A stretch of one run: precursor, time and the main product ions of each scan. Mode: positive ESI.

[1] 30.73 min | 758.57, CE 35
| m/z | Intensity (%) |
| --- | --- |
| 481.27 | 19.32 |
| 487.35 | 30.62 |
| 502.48 | 15.95 |
| 599.56 | 27.71 |
| 604.41 | 29.10 |
| 627.24 | 18.13 |
| 658.72 | 16.81 |
| 675.26 | 15.56 |
| 678.14 | 16.37 |
| 682.97 | 16.22 |
| 694.60 | 29.27 |
| 695.52 | 17.14 |
| 696.38 | 19.03 |
| 705.86 | 20.78 |
| 711.28 | 26.20 |
| 712.28 | 37.82 |
| 713.40 | 78.03 |
| 714.47 | 93.90 |
| 715.48 | 49.29 |
| 721.60 | 30.44 |
| 725.36 | 19.35 |
| 727.80 | 18.44 |
| 737.35 | 17.02 |
| 738.47 | 41.97 |
| 739.52 | 100.00 |
| 740.38 | 61.82 |
| 741.16 | 16.17 |
| 742.01 | 21.70 |

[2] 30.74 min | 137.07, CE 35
| m/z | Intensity (%) |
| --- | --- |
| 81.07 | 4.47 |
| 90.01 | 100.00 |
| 91.00 | 3.70 |
| 94.99 | 7.89 |
| 109.05 | 3.79 |
| 118.98 | 5.09 |
| 119.96 | 6.80 |

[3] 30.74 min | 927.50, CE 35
| m/z | Intensity (%) |
| --- | --- |
| 275.28 | 11.18 |
| 289.19 | 4.39 |
| 290.27 | 4.19 |
| 323.15 | 7.06 |
| 353.99 | 4.79 |
| 514.37 | 4.47 |
| 531.07 | 10.35 |
| 532.32 | 5.26 |
| 545.21 | 16.50 |
| 546.29 | 18.49 |
| 558.72 | 6.35 |
| 559.36 | 32.20 |
| 560.26 | 6.13 |
| 574.91 | 9.06 |
| 615.37 | 20.43 |
| 616.28 | 7.43 |
| 633.05 | 11.52 |
| 634.13 | 4.89 |
| 645.26 | 22.84 |
| 663.36 | 100.00 |
| 664.41 | 37.65 |
| 840.39 | 8.76 |
| 841.27 | 7.39 |
| 883.44 | 8.39 |
| 884.50 | 39.36 |
| 893.68 | 4.31 |
| 910.90 | 7.06 |
| 911.61 | 7.12 |

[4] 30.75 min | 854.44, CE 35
| m/z | Intensity (%) |
| --- | --- |
| 275.28 | 12.70 |
| 277.08 | 2.27 |
| 283.22 | 2.49 |
| 333.45 | 2.66 |
| 395.38 | 3.96 |
| 439.33 | 6.24 |
| 461.14 | 3.06 |
| 500.73 | 2.81 |
| 501.33 | 11.51 |
| 502.36 | 6.10 |
| 514.87 | 5.04 |
| 515.72 | 2.38 |
| 516.33 | 2.39 |
| 531.07 | 2.11 |
| 571.25 | 26.42 |
| 572.23 | 9.22 |
| 589.22 | 100.00 |
| 590.34 | 33.25 |
| 684.19 | 3.14 |
| 698.31 | 3.69 |
| 766.13 | 2.22 |
| 787.33 | 2.66 |
| 804.06 | 2.15 |
| 809.65 | 10.68 |
| 810.42 | 7.21 |
| 811.48 | 2.70 |
| 837.39 | 7.89 |
| 838.39 | 4.45 |

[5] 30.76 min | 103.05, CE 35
| m/z | Intensity (%) |
| --- | --- |
| 59.94 | 100.00 |
| 81.81 | 79.69 |
| 85.91 | 14.71 |
| 90.71 | 47.27 |
| 99.82 | 2.31 |

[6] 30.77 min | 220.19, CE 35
| m/z | Intensity (%) |
| --- | --- |
| 115.16 | 3.03 |
| 125.04 | 4.00 |
| 126.09 | 13.16 |
| 127.07 | 11.27 |
| 142.10 | 13.45 |
| 143.15 | 22.56 |
| 144.20 | 9.96 |
| 161.16 | 3.26 |
| 163.18 | 3.40 |
| 175.15 | 4.87 |
| 177.16 | 8.03 |
| 179.24 | 3.04 |
| 180.17 | 2.30 |
| 181.21 | 5.51 |
| 182.07 | 3.99 |
| 185.12 | 13.02 |
| 186.21 | 21.62 |
| 193.11 | 3.05 |
| 195.15 | 3.13 |
| 200.24 | 8.57 |
| 201.31 | 5.60 |
| 203.15 | 100.00 |
| 204.17 | 90.62 |
| 205.22 | 10.03 |
| 207.15 | 19.97 |
| 208.36 | 2.90 |
| 209.18 | 9.55 |
| 213.43 | 2.95 |

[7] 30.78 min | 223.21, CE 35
| m/z | Intensity (%) |
| --- | --- |
| 117.08 | 4.40 |
| 123.03 | 3.93 |
| 127.14 | 11.38 |
| 128.18 | 4.94 |
| 135.04 | 4.83 |
| 144.19 | 12.03 |
| 145.24 | 3.99 |
| 147.02 | 4.71 |
| 148.99 | 3.34 |
| 153.11 | 3.03 |
| 159.29 | 5.00 |
| 161.03 | 3.26 |
| 163.17 | 9.31 |
| 165.16 | 9.94 |
| 166.94 | 4.05 |
| 177.12 | 17.52 |
| 179.24 | 5.31 |
| 181.72 | 27.88 |
| 187.14 | 29.86 |
| 195.28 | 8.69 |
| 200.02 | 4.84 |
| 202.62 | 4.21 |
| 205.13 | 100.00 |
| 206.26 | 12.35 |
| 207.04 | 84.13 |
| 208.23 | 5.50 |
| 209.14 | 24.07 |
| 213.86 | 4.44 |

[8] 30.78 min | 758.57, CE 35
| m/z | Intensity (%) |
| --- | --- |
| 352.27 | 20.34 |
| 470.51 | 23.79 |
| 501.72 | 13.85 |
| 502.46 | 30.44 |
| 512.13 | 16.03 |
| 521.89 | 21.81 |
| 528.45 | 12.95 |
| 558.63 | 13.85 |
| 591.70 | 15.25 |
| 593.64 | 22.24 |
| 596.23 | 13.55 |
| 627.45 | 16.35 |
| 638.21 | 14.20 |
| 646.68 | 15.12 |
| 649.42 | 15.09 |
| 653.41 | 18.25 |
| 672.77 | 24.91 |
| 695.18 | 24.88 |
| 704.85 | 22.91 |
| 713.41 | 94.19 |
| 714.63 | 42.94 |
| 715.59 | 21.47 |
| 722.64 | 25.83 |
| 725.33 | 15.87 |
| 726.61 | 20.95 |
| 739.25 | 26.42 |
| 740.44 | 100.00 |
| 745.62 | 17.19 |

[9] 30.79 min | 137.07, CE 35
| m/z | Intensity (%) |
| --- | --- |
| 81.04 | 4.49 |
| 89.99 | 100.00 |
| 90.95 | 3.41 |
| 95.09 | 6.95 |
| 109.06 | 4.25 |
| 119.02 | 4.88 |
| 120.07 | 6.38 |

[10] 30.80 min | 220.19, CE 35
| m/z | Intensity (%) |
| --- | --- |
| 90.83 | 3.18 |
| 109.14 | 2.77 |
| 125.14 | 8.48 |
| 126.12 | 4.25 |
| 133.14 | 5.76 |
| 142.09 | 12.56 |
| 143.14 | 7.35 |
| 149.12 | 2.68 |
| 151.21 | 2.24 |
| 159.27 | 3.42 |
| 160.15 | 2.95 |
| 161.14 | 6.42 |
| 162.14 | 2.47 |
| 163.17 | 3.67 |
| 175.09 | 16.21 |
| 176.31 | 2.73 |
| 177.16 | 10.35 |
| 178.95 | 10.12 |
| 180.06 | 2.28 |
| 185.11 | 17.20 |
| 193.05 | 9.14 |
| 200.30 | 4.87 |
| 203.12 | 100.00 |
| 204.13 | 8.13 |
| 206.23 | 5.30 |
| 208.82 | 2.28 |
| 209.58 | 2.46 |
| 211.89 | 7.27 |

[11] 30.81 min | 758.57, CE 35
| m/z | Intensity (%) |
| --- | --- |
| 401.36 | 8.92 |
| 486.54 | 8.64 |
| 487.55 | 22.88 |
| 495.26 | 13.44 |
| 502.14 | 10.89 |
| 549.18 | 15.43 |
| 667.29 | 9.53 |
| 671.31 | 10.57 |
| 672.19 | 9.61 |
| 693.56 | 13.75 |
| 694.27 | 14.43 |
| 696.40 | 9.31 |
| 706.32 | 9.02 |
| 711.01 | 17.85 |
| 711.89 | 29.22 |
| 712.76 | 18.36 |
| 713.50 | 96.88 |
| 714.41 | 100.00 |
| 715.54 | 45.95 |
| 721.79 | 13.67 |
| 722.48 | 15.64 |
| 723.36 | 10.60 |
| 726.29 | 11.19 |
| 727.26 | 12.65 |
| 738.67 | 37.82 |
| 739.56 | 40.67 |
| 740.42 | 47.36 |
| 741.42 | 25.78 |

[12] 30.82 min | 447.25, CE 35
| m/z | Intensity (%) |
| --- | --- |
| 132.22 | 3.03 |
| 177.22 | 3.00 |
| 197.41 | 2.64 |
| 213.15 | 3.81 |
| 228.35 | 2.85 |
| 237.99 | 4.64 |
| 253.51 | 3.55 |
| 255.21 | 5.56 |
| 256.37 | 3.44 |
| 290.09 | 5.36 |
| 295.26 | 3.37 |
| 309.28 | 3.34 |
| 313.35 | 23.23 |
| 360.32 | 6.72 |
| 361.40 | 3.89 |
| 385.81 | 9.72 |
| 386.48 | 2.74 |
| 396.15 | 19.49 |
| 403.32 | 2.98 |
| 404.13 | 6.48 |
| 405.29 | 6.70 |
| 408.15 | 5.12 |
| 413.52 | 13.16 |
| 414.19 | 100.00 |
| 426.56 | 3.18 |
| 431.17 | 25.54 |
| 432.05 | 12.66 |
| 439.87 | 6.51 |

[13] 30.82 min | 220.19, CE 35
| m/z | Intensity (%) |
| --- | --- |
| 115.13 | 3.53 |
| 116.15 | 2.02 |
| 126.09 | 7.56 |
| 127.11 | 8.37 |
| 133.04 | 4.77 |
| 143.13 | 10.38 |
| 144.24 | 7.43 |
| 151.96 | 4.66 |
| 161.28 | 2.48 |
| 163.26 | 6.31 |
| 176.07 | 2.22 |
| 177.14 | 3.51 |
| 178.13 | 4.50 |
| 179.01 | 2.04 |
| 180.06 | 3.81 |
| 181.01 | 16.08 |
| 186.20 | 24.91 |
| 192.30 | 2.52 |
| 194.08 | 11.65 |
| 199.29 | 2.88 |
| 201.24 | 14.62 |
| 204.16 | 100.00 |
| 205.18 | 6.35 |
| 207.24 | 6.00 |
| 208.21 | 3.63 |
| 212.57 | 3.24 |
| 213.31 | 5.33 |

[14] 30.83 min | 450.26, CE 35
| m/z | Intensity (%) |
| --- | --- |
| 159.22 | 4.69 |
| 213.10 | 5.00 |
| 238.04 | 6.04 |
| 239.01 | 5.62 |
| 261.23 | 5.94 |
| 275.17 | 5.88 |
| 277.32 | 5.86 |
| 279.21 | 5.40 |
| 283.80 | 5.06 |
| 290.05 | 5.83 |
| 293.25 | 6.54 |
| 314.39 | 6.40 |
| 323.32 | 4.51 |
| 328.95 | 5.19 |
| 333.28 | 6.66 |
| 343.27 | 4.38 |
| 351.38 | 11.79 |
| 369.21 | 16.89 |
| 379.27 | 5.53 |
| 387.31 | 20.36 |
| 397.08 | 30.10 |
| 405.21 | 17.76 |
| 414.59 | 23.05 |
| 415.30 | 100.00 |
| 425.76 | 4.60 |
| 432.17 | 37.89 |
| 433.18 | 5.39 |
| 441.39 | 6.37 |

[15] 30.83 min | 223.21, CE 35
| m/z | Intensity (%) |
| --- | --- |
| 88.98 | 3.15 |
| 127.16 | 10.48 |
| 128.16 | 4.77 |
| 135.13 | 5.04 |
| 144.20 | 12.85 |
| 145.21 | 4.32 |
| 147.12 | 5.23 |
| 161.02 | 4.29 |
| 163.26 | 8.96 |
| 165.09 | 6.70 |
| 167.19 | 3.46 |
| 177.01 | 22.86 |
| 178.14 | 3.23 |
| 179.02 | 4.87 |
| 180.99 | 8.47 |
| 182.06 | 25.95 |
| 187.14 | 25.00 |
| 193.21 | 3.53 |
| 195.21 | 10.28 |
| 200.06 | 8.84 |
| 202.32 | 2.56 |
| 205.23 | 100.00 |
| 206.04 | 6.92 |
| 207.08 | 94.04 |
| 208.24 | 15.77 |
| 209.19 | 27.78 |
| 213.91 | 11.54 |
| 223.13 | 5.04 |

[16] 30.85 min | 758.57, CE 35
| m/z | Intensity (%) |
| --- | --- |
| 395.76 | 3.88 |
| 407.20 | 3.94 |
| 469.47 | 9.01 |
| 487.21 | 8.65 |
| 488.25 | 9.63 |
| 502.31 | 4.07 |
| 556.81 | 3.23 |
| 599.37 | 4.01 |
| 653.58 | 3.97 |
| 656.07 | 3.43 |
| 657.32 | 3.42 |
| 667.19 | 2.95 |
| 668.23 | 3.04 |
| 671.60 | 3.94 |
| 687.45 | 3.27 |
| 698.94 | 3.46 |
| 703.06 | 2.99 |
| 711.31 | 11.66 |
| 712.49 | 8.29 |
| 713.46 | 100.00 |
| 714.49 | 70.02 |
| 715.60 | 43.26 |
| 716.70 | 4.27 |
| 723.43 | 4.73 |
| 724.67 | 4.08 |
| 738.71 | 14.93 |
| 739.63 | 17.69 |
| 740.68 | 12.84 |

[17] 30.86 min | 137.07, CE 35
| m/z | Intensity (%) |
| --- | --- |
| 80.99 | 4.44 |
| 90.01 | 100.00 |
| 91.09 | 3.28 |
| 95.02 | 6.48 |
| 109.13 | 3.63 |
| 118.91 | 5.11 |
| 119.93 | 5.71 |

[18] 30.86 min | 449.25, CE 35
| m/z | Intensity (%) |
| --- | --- |
| 193.46 | 4.68 |
| 230.18 | 5.40 |
| 237.02 | 7.26 |
| 238.09 | 4.45 |
| 255.37 | 7.01 |
| 256.19 | 6.88 |
| 282.28 | 4.45 |
| 307.36 | 6.69 |
| 312.88 | 9.59 |
| 313.52 | 21.58 |
| 337.46 | 7.58 |
| 349.47 | 4.79 |
| 367.28 | 4.60 |
| 377.83 | 7.95 |
| 385.18 | 4.63 |
| 386.27 | 9.23 |
| 396.05 | 28.49 |
| 403.36 | 10.30 |
| 404.36 | 11.16 |
| 405.45 | 9.36 |
| 411.20 | 9.70 |
| 413.72 | 53.08 |
| 414.35 | 100.00 |
| 417.47 | 8.09 |
| 431.33 | 72.85 |
| 432.14 | 5.29 |
| 439.86 | 6.56 |
| 440.85 | 9.34 |

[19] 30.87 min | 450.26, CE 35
| m/z | Intensity (%) |
| --- | --- |
| 159.06 | 4.35 |
| 199.21 | 4.33 |
| 231.41 | 4.25 |
| 232.18 | 4.32 |
| 239.16 | 5.00 |
| 255.28 | 4.86 |
| 256.82 | 5.52 |
| 261.06 | 4.94 |
| 275.25 | 13.53 |
| 277.27 | 7.01 |
| 291.29 | 6.98 |
| 307.25 | 6.03 |
| 314.32 | 8.44 |
| 317.15 | 4.23 |
| 333.38 | 10.95 |
| 351.23 | 12.92 |
| 369.24 | 12.18 |
| 385.45 | 7.37 |
| 386.98 | 16.54 |
| 397.22 | 39.14 |
| 404.17 | 6.99 |
| 405.18 | 17.03 |
| 406.21 | 6.81 |
| 415.18 | 100.00 |
| 418.52 | 4.33 |
| 431.76 | 22.28 |
| 432.56 | 40.55 |
| 440.87 | 7.36 |

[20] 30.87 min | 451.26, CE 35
| m/z | Intensity (%) |
| --- | --- |
| 231.25 | 6.59 |
| 256.16 | 8.22 |
| 257.97 | 6.24 |
| 262.32 | 7.65 |
| 272.94 | 8.21 |
| 275.16 | 13.26 |
| 276.14 | 27.15 |
| 277.31 | 6.83 |
| 278.15 | 13.43 |
| 279.00 | 5.61 |
| 291.07 | 6.02 |
| 344.50 | 6.01 |
| 349.60 | 6.37 |
| 363.33 | 9.74 |
| 369.25 | 14.58 |
| 370.28 | 17.10 |
| 376.23 | 7.65 |
| 380.15 | 6.21 |
| 387.88 | 11.37 |
| 393.42 | 19.74 |
| 398.37 | 15.44 |
| 405.22 | 10.51 |
| 406.30 | 32.35 |
| 416.20 | 100.00 |
| 419.19 | 12.99 |
| 428.39 | 6.30 |
| 432.51 | 7.98 |
| 433.34 | 49.05 |

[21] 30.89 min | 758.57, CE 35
| m/z | Intensity (%) |
| --- | --- |
| 275.36 | 2.64 |
| 465.35 | 3.34 |
| 469.22 | 2.60 |
| 487.15 | 13.67 |
| 488.53 | 4.00 |
| 563.25 | 2.43 |
| 590.48 | 2.37 |
| 671.59 | 5.28 |
| 674.28 | 3.08 |
| 694.63 | 3.98 |
| 695.51 | 4.41 |
| 711.44 | 6.03 |
| 712.33 | 5.33 |
| 713.52 | 100.00 |
| 714.50 | 84.86 |
| 715.53 | 41.75 |
| 721.08 | 4.99 |
| 722.29 | 5.05 |
| 723.09 | 2.66 |
| 724.39 | 2.57 |
| 725.33 | 3.83 |
| 726.41 | 3.93 |
| 729.25 | 3.16 |
| 736.05 | 2.89 |
| 738.54 | 8.20 |
| 739.36 | 10.38 |
| 740.45 | 13.82 |
| 741.50 | 5.38 |

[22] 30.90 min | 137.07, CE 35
| m/z | Intensity (%) |
| --- | --- |
| 81.02 | 4.65 |
| 89.99 | 100.00 |
| 90.99 | 3.52 |
| 95.04 | 7.75 |
| 109.14 | 2.75 |
| 118.95 | 6.27 |
| 120.07 | 6.11 |

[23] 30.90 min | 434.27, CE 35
| m/z | Intensity (%) |
| --- | --- |
| 143.37 | 14.56 |
| 144.19 | 51.95 |
| 145.19 | 88.57 |
| 146.19 | 74.95 |
| 147.21 | 32.32 |
| 237.13 | 44.14 |
| 238.05 | 21.45 |
| 238.98 | 35.47 |
| 253.95 | 35.74 |
| 255.03 | 85.94 |
| 256.01 | 64.70 |
| 257.08 | 22.62 |
| 289.33 | 35.86 |
| 290.23 | 59.42 |
| 291.21 | 96.88 |
| 292.15 | 39.26 |
| 293.13 | 29.20 |
| 336.56 | 24.68 |
| 349.68 | 16.35 |
| 354.40 | 33.33 |
| 372.22 | 65.72 |
| 382.11 | 23.96 |
| 390.29 | 43.48 |
| 391.43 | 25.22 |
| 399.30 | 18.05 |
| 400.21 | 18.35 |
| 417.27 | 100.00 |
| 418.20 | 23.62 |

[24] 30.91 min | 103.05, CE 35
| m/z | Intensity (%) |
| --- | --- |
| 59.95 | 100.00 |
| 81.82 | 72.36 |
| 82.53 | 2.12 |
| 86.04 | 10.22 |
| 90.75 | 49.93 |

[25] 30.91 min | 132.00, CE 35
| m/z | Intensity (%) |
| --- | --- |
| 86.18 | 9.73 |
| 86.96 | 100.00 |
| 87.96 | 7.76 |
| 89.02 | 5.38 |
| 104.03 | 2.32 |
| 104.99 | 7.62 |
| 112.09 | 6.50 |
| 114.89 | 8.53 |
| 115.98 | 8.49 |
| 121.10 | 2.76 |

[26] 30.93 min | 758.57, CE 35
| m/z | Intensity (%) |
| --- | --- |
| 469.46 | 5.99 |
| 487.31 | 12.19 |
| 488.30 | 8.26 |
| 493.54 | 5.61 |
| 496.47 | 2.64 |
| 502.48 | 2.92 |
| 534.50 | 3.70 |
| 581.45 | 4.09 |
| 599.58 | 3.42 |
| 653.73 | 3.23 |
| 659.47 | 2.86 |
| 671.55 | 2.87 |
| 682.90 | 3.28 |
| 696.54 | 3.18 |
| 711.43 | 6.59 |
| 713.36 | 100.00 |
| 714.42 | 56.79 |
| 715.47 | 38.75 |
| 716.61 | 3.41 |
| 721.24 | 6.20 |
| 722.11 | 6.27 |
| 723.39 | 3.04 |
| 724.37 | 2.97 |
| 726.31 | 2.94 |
| 738.65 | 8.87 |
| 739.51 | 10.13 |
| 740.47 | 9.12 |
| 741.54 | 6.73 |

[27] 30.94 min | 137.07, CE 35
| m/z | Intensity (%) |
| --- | --- |
| 81.08 | 5.31 |
| 89.94 | 100.00 |
| 90.95 | 3.55 |
| 95.00 | 8.07 |
| 109.11 | 4.89 |
| 118.96 | 5.49 |
| 120.13 | 6.09 |

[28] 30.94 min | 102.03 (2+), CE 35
| m/z | Intensity (%) |
| --- | --- |
| 59.94 | 100.00 |
| 81.84 | 75.78 |
| 86.02 | 13.40 |
| 90.70 | 37.65 |

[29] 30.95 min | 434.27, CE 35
| m/z | Intensity (%) |
| --- | --- |
| 143.21 | 10.69 |
| 144.21 | 14.59 |
| 145.24 | 25.71 |
| 146.23 | 18.86 |
| 237.13 | 10.03 |
| 237.92 | 10.54 |
| 254.06 | 18.71 |
| 255.15 | 40.19 |
| 256.12 | 19.97 |
| 274.31 | 6.99 |
| 277.30 | 16.02 |
| 289.36 | 18.27 |
| 290.27 | 21.61 |
| 291.16 | 13.01 |
| 292.16 | 12.98 |
| 353.13 | 96.04 |
| 356.65 | 10.91 |
| 363.33 | 11.93 |
| 370.74 | 27.73 |
| 371.34 | 100.00 |
| 388.23 | 10.66 |
| 389.15 | 53.76 |
| 390.59 | 10.36 |
| 391.30 | 7.58 |
| 398.39 | 8.43 |
| 416.18 | 45.41 |
| 416.97 | 6.24 |
| 424.99 | 7.84 |

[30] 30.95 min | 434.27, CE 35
| m/z | Intensity (%) |
| --- | --- |
| 144.55 | 26.12 |
| 145.27 | 44.75 |
| 146.22 | 37.99 |
| 147.32 | 8.17 |
| 237.01 | 9.31 |
| 238.09 | 10.10 |
| 243.35 | 7.22 |
| 254.12 | 12.61 |
| 255.04 | 40.92 |
| 256.07 | 31.37 |
| 257.09 | 12.01 |
| 289.59 | 23.79 |
| 290.20 | 27.00 |
| 291.07 | 42.82 |
| 292.07 | 23.21 |
| 337.44 | 22.49 |
| 354.36 | 20.51 |
| 365.48 | 8.06 |
| 372.12 | 30.57 |
| 388.93 | 16.10 |
| 390.17 | 42.55 |
| 391.27 | 7.59 |
| 399.27 | 13.42 |
| 407.29 | 7.53 |
| 417.24 | 100.00 |
| 417.99 | 13.09 |
| 425.62 | 8.69 |
| 426.33 | 21.22 |

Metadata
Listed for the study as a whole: Medicago truncatula, blank sample
Mass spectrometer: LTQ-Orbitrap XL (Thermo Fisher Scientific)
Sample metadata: organism: Medicago truncatula; treatment: 13C-labeled; tissue: shoot
Title: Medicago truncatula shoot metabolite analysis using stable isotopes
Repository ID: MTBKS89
